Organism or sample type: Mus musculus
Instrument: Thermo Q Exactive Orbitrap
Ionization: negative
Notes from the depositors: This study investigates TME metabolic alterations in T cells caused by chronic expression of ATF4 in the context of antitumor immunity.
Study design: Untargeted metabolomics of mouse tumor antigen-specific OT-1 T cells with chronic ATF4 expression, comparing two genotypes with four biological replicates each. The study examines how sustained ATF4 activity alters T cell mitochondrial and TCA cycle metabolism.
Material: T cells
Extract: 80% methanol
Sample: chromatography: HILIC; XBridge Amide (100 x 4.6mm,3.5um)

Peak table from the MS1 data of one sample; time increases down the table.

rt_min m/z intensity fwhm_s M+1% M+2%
11.09 129.9308 2.8e5 19 - -
11.09 130.2423 2.3e5 12 - -
11.09 217.0298 1.5e5 17 - -
11.09 116.0677 1.2e5 70 - -
11.09 94.9807 1.1e5 60 - -
11.09 115.9397 9.5e4 27 - -
11.09 110.9852 6.9e4 42 - -
11.09 127.8826 6.2e4 25 - -
11.09 118.8981 5.7e4 25 - -
11.09 128.9014 4.2e4 24 - -
11.09 141.0124 3.8e4 8 - -
11.09 140.8407 3.6e4 20 - -
11.09 172.9576 3.2e4 20 - -
11.09 295.1400 2.9e4 27 - -
11.12 130.1266 1.8e5 25 - -
11.12 129.0749 2.3e4 12 - -
11.14 131.2288 3.7e4 25 - -
11.17 89.0018 2.6e5 13 - -
11.17 210.0883 1.6e5 305 - -
11.17 130.0470 1.6e5 39 - -
11.17 89.0340 1.4e5 18 - -
11.17 130.1041 9.2e4 34 - -
11.17 613.1429 7.4e4 12 - -
11.17 130.9571 3.8e4 25 - -
11.17 184.0615 3.8e4 49 - -
11.17 108.0455 3.4e4 29 - -
11.17 147.0122 3.2e4 12 - -
11.20 128.0404 9.2e4 35 - -
11.20 178.9632 6.7e4 15 - -
11.20 124.0515 2.4e4 25 - -
11.23 156.9832 4.4e5 22 - -
11.23 110.0247 9.4e4 302 - -
11.23 98.9558 8.1e4 15 - -
11.23 131.0663 4.5e4 44 - -
11.23 203.1036 3.7e4 25 - -
11.23 232.8834 3.6e4 10 - -
11.23 161.0355 2.9e4 8 - -
11.26 269.0876 1.4e5 10 - -
11.26 220.0825 7.0e4 129 - -
11.26 114.9803 6.4e4 20 - -
11.26 198.0883 5.6e4 92 - -
11.26 184.0381 4.4e4 7 - -
11.26 240.1353 4.3e4 27 - -
11.26 131.0542 4.2e4 40 - -
11.26 141.0669 4.0e4 12 - -
11.26 225.0616 2.7e4 8 - -
11.28 131.0843 1.8e5 75 - -
11.28 157.0453 1.1e5 25 - -
11.28 89.0152 1.1e5 18 - -
11.28 156.9393 1.1e5 23 - -
11.28 337.0543 7.4e4 15 - -
11.28 144.0414 5.3e4 27 - -
11.28 224.9476 3.2e4 8 - -
11.28 113.0608 3.1e4 40 - -
11.31 330.8701 1.8e5 12 - -
11.31 130.1279 1.6e5 17 - -
11.31 232.8928 1.3e5 13 - -
11.31 292.9139 1.1e5 13 - -
11.31 191.0560 1.0e5 270 - -
11.31 428.8468 7.1e4 8 - -
11.31 119.0315 5.6e4 15 - -
11.31 240.9521 5.2e4 18 - -
11.31 263.0970 5.1e4 15 - -
11.31 237.0614 4.6e4 32 - -
11.31 332.8676 3.9e4 8 - -
11.31 698.0823 3.9e4 13 - -
11.31 62.0213 3.9e4 57 - -
11.31 192.9575 3.8e4 13 - -
11.31 132.0382 3.2e4 44 - -
11.31 234.0979 2.7e4 17 - -
11.31 214.1446 2.4e4 24 - -
11.34 89.0474 2.7e5 34 - -
11.34 157.0431 1.9e5 20 - -
11.34 760.0843 1.8e5 17 - -
11.34 663.1069 1.6e5 18 - -
11.34 137.9962 1.1e5 23 - -
11.34 226.0121 9.1e4 23 - -
11.34 116.1053 5.1e4 32 - -
11.34 330.8983 4.9e4 15 - -
11.34 490.8568 4.9e4 13 - -
11.34 156.9627 4.7e4 10 - -
11.34 145.0870 4.5e4 74 - -
11.34 123.0200 4.4e4 44 - -
11.34 145.0407 3.9e4 72 - -
11.34 858.0621 3.6e4 13 - -
11.34 119.0699 3.4e4 72 - -
11.34 686.8164 2.7e4 8 - -
11.34 196.9350 2.7e4 10 - -
11.37 157.1973 4.4e5 8 - -
11.37 130.2430 3.8e5 8 - -
11.37 117.0557 3.7e5 139 - -
11.37 156.7861 2.1e5 13 - -
11.37 156.9814 2.1e5 22 - -
11.37 129.9329 1.7e5 15 - -
11.37 222.0981 1.6e5 689 - -
11.37 116.2029 1.2e5 8 - -
11.37 157.0145 9.4e4 17 - -
11.37 130.1042 8.2e4 38 - -
11.37 156.9791 8.1e4 20 - -
11.37 128.1874 7.5e4 39 - -
